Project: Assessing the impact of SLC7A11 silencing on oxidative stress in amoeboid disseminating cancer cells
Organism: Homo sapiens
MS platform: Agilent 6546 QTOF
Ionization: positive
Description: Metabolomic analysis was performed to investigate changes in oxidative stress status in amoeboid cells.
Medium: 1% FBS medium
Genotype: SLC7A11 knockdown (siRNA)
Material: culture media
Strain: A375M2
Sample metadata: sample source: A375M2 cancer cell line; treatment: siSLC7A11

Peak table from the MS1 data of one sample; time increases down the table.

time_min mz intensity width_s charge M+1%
4.96 244.015 2.0e4 14 1 10
4.96 147.014 1.5e4 14 - -
4.96 100.027 1.3e4 14 - -
4.96 465.966 8.7e3 15 - -
4.96 118.031 6.4e3 13 - -
4.96 165.033 6.3e3 13 - -
4.97 280.088 9.8e3 18 - -
4.97 226.005 8.7e3 13 - -
5.04 129.101 2.3e4 39 - -
5.06 329.102 9.5e3 15 1 22
5.07 229.153 1.5e4 49 - -
5.09 394.916 6.7e3 21 - -
5.11 126.127 8.0e3 14 - -
5.11 922.007 6.5e3 31 - -
5.12 169.105 1.4e4 21 1 16
5.12 922.002 8.0e3 20 - -
5.14 246.933 1.1e4 46 - -
5.14 237.083 1.1e4 17 - -
5.14 200.928 9.9e3 47 - -
5.14 259.065 6.5e3 14 - -
5.16 302.890 9.6e3 18 - -
5.17 154.965 1.0e4 26 - -
5.17 127.086 9.1e3 25 - -
5.26 366.954 6.8e3 14 - -
5.27 258.978 8.2e3 13 - -
5.27 451.004 7.9e3 12 - -
5.29 124.990 2.8e4 12 1 7
5.29 460.953 9.2e3 12 - -
5.29 346.990 8.4e3 13 - -
5.29 150.969 6.7e3 12 - -
5.29 252.142 6.5e3 14 - -
5.29 637.004 6.4e3 4 - -
5.31 236.997 3.5e4 11 1 10
5.31 444.987 2.1e4 10 - -
5.31 139.002 1.4e4 11 - -
5.31 428.923 1.3e4 14 - -
5.31 430.901 1.2e4 13 - -
5.31 168.980 1.0e4 12 - -
5.31 326.993 6.9e3 7 - -
5.31 466.969 6.7e3 10 - -
5.31 148.951 6.7e3 11 - -
5.32 406.943 3.7e4 12 1 11
5.32 230.980 3.1e4 12 1 8
5.32 111.007 2.5e4 9 - -
5.32 126.969 1.7e4 13 - -
5.32 407.028 1.5e4 10 1 34
5.32 444.889 1.2e4 16 - -
5.32 186.990 1.0e4 13 - -
5.32 140.985 9.3e3 14 - -
5.32 637.012 8.1e3 8 - -
5.32 392.955 7.5e3 12 - -
5.32 658.994 7.4e3 8 - -
5.32 652.978 6.9e3 9 - -
5.32 598.968 6.7e3 9 - -
5.34 615.031 1.4e4 8 1 28
5.34 122.975 8.7e3 11 - -
5.36 276.142 1.2e4 33 - -
5.37 502.095 2.4e4 15 1 30
5.37 158.960 1.8e4 47 - -
5.37 524.076 1.2e4 15 - -
5.37 390.965 6.2e3 14 1 38
5.39 198.096 1.3e4 24 - -
5.39 431.058 9.3e3 16 1 31
5.44 310.078 2.3e4 6 - -
5.44 126.935 7.2e3 22 - -
5.46 245.049 9.8e3 12 - -
5.49 126.061 3.2e4 37 - -
5.49 201.086 2.2e4 19 - -
5.49 414.995 1.6e4 11 - -
5.49 223.067 1.4e4 11 - -
5.49 286.174 8.8e3 30 - -
5.49 214.927 6.9e3 10 - -
5.51 239.032 1.6e4 14 1 16
5.51 510.148 1.2e4 11 1 24
5.51 424.063 7.4e3 8 - -
5.56 198.939 8.2e3 27 - -
5.57 112.038 6.6e3 28 - -
5.59 523.979 1.5e4 43 - -
5.62 428.094 6.5e3 21 - -
5.62 567.221 6.3e3 33 - -
5.64 266.079 1.7e4 28 1 18
5.64 277.096 6.4e3 27 - -
5.66 249.053 2.7e4 28 1 20
5.66 254.112 2.4e4 35 - -
5.66 198.023 1.2e4 13 - -
5.66 228.104 8.9e3 29 - -
5.66 244.128 6.2e3 20 - -
5.67 250.102 1.2e4 32 1 28
5.67 102.036 1.2e4 24 - -
5.67 136.038 1.1e4 28 - -
5.67 661.994 1.1e4 35 - -
5.67 156.980 8.4e3 22 - -
5.67 273.161 6.8e3 38 - -
5.67 170.029 6.3e3 11 - -
5.69 143.081 4.5e4 28 1 8
5.69 167.996 4.2e4 12 1 8
5.69 121.990 3.6e4 12 - -
5.69 128.070 3.2e4 39 - -
5.69 152.031 2.8e4 11 - -
5.69 182.044 1.8e4 38 - -
5.69 102.054 1.3e4 33 - -
5.69 176.970 1.2e4 40 - -
5.69 327.981 1.1e4 11 - -
5.69 167.080 9.8e3 24 - -
5.69 319.019 7.2e3 9 - -
5.71 343.959 4.2e4 11 1 8
5.71 140.001 4.1e4 9 1 7
5.71 426.079 3.4e4 7 1 17
5.71 423.133 2.3e4 11 1 33
5.71 757.147 2.0e4 22 1 32
5.71 286.021 1.5e4 11 - -
5.71 327.065 1.3e4 9 - -
5.71 381.906 1.2e4 11 - -
5.71 410.102 1.2e4 7 - -
5.71 472.044 1.2e4 31 1 27
5.71 795.094 1.2e4 26 - -
5.71 124.036 1.1e4 33 - -
5.71 365.940 1.0e4 15 - -
5.71 555.121 1.0e4 7 1 42
5.71 139.069 9.3e3 53 - -
5.71 459.012 9.0e3 8 - -
5.71 343.042 8.9e3 8 - -
5.71 445.115 8.8e3 13 1 35
5.71 653.020 8.2e3 14 - -
5.71 151.047 8.1e3 32 - -
5.71 415.063 7.5e3 9 - -
5.71 269.043 7.3e3 7 - -
5.71 189.050 6.6e3 8 - -
5.72 297.037 4.0e4 8 1 14
5.72 276.094 3.0e4 36 - -
5.72 174.013 2.2e4 9 - -
5.72 473.000 2.0e4 9 1 17
5.72 461.093 1.8e4 16 1 24
5.72 249.083 1.7e4 38 - -
5.72 214.001 1.4e4 14 - -
5.72 124.023 1.2e4 10 - -
5.72 588.202 1.2e4 27 - -
5.72 138.073 9.2e3 54 - -
5.72 568.152 8.5e3 9 - -
5.72 251.032 7.4e3 6 - -
5.72 281.061 7.3e3 8 - -
5.72 215.101 7.2e3 13 - -
5.72 270.044 6.5e3 9 - -
5.74 852.298 1.1e4 20 - -
5.74 208.067 9.8e3 20 - -
5.74 108.043 9.1e3 34 - -
5.74 494.981 7.9e3 9 - -
5.74 874.275 7.4e3 22 - -
5.76 180.075 3.0e4 25 - -
5.76 199.089 2.3e4 21 - -
5.76 106.064 1.5e4 19 - -
5.76 428.131 1.2e4 8 1 22
5.76 494.026 8.0e3 31 - -
5.77 294.088 2.1e4 33 - -
5.77 198.096 1.7e4 5 1 15
5.77 470.055 1.3e4 28 - -
5.77 139.085 8.0e3 28 - -
5.77 699.941 7.8e3 30 - -
5.77 101.070 7.5e3 24 - -
5.77 277.091 6.7e3 21 - -
5.79 779.125 1.5e4 26 1 30
5.79 801.108 1.0e4 23 1 27
5.79 475.052 7.3e3 14 - -
5.79 890.245 6.8e3 21 1 50
5.79 111.062 6.7e3 29 - -
5.81 314.180 2.4e4 50 1 20
5.81 299.089 1.3e4 16 1 26
5.82 603.166 2.9e4 27 1 27
5.82 609.183 1.6e4 27 1 32
5.82 785.143 9.1e3 20 1 32
5.82 880.294 7.7e3 18 1 50
5.84 508.013 3.8e4 33 1 19
5.84 492.045 1.5e4 28 - -
5.84 683.975 1.0e4 26 - -
5.84 763.159 9.8e3 23 1 26
5.84 332.059 7.8e3 34 - -
5.86 587.200 3.7e4 27 - -
5.86 430.183 1.2e4 17 1 29
5.86 705.957 9.1e3 26 - -
5.86 823.092 7.7e3 20 1 42
5.86 896.263 7.3e3 25 1 48
5.86 668.009 6.2e3 25 - -
5.87 152.078 2.0e4 20 1 14
5.87 425.186 1.0e4 14 1 35
5.87 134.067 9.7e3 20 - -
5.89 514.028 1.3e4 24 1 20
5.91 288.074 9.8e3 12 - -
5.91 171.083 7.3e3 17 - -
5.91 536.012 6.8e3 25 - -
5.92 441.163 4.4e4 16 1 24
5.92 220.068 2.2e4 18 1 19
5.92 529.995 1.7e4 37 - -
5.92 581.119 1.3e4 9 1 29
5.92 447.167 7.6e3 17 1 42
5.94 559.138 2.0e4 9 1 26
5.94 285.164 1.5e4 21 1 29
5.96 463.144 1.5e4 17 1 21
5.96 302.145 8.1e3 19 1 27
5.98 515.050 6.3e3 22 - -
5.99 432.235 2.4e4 17 1 23
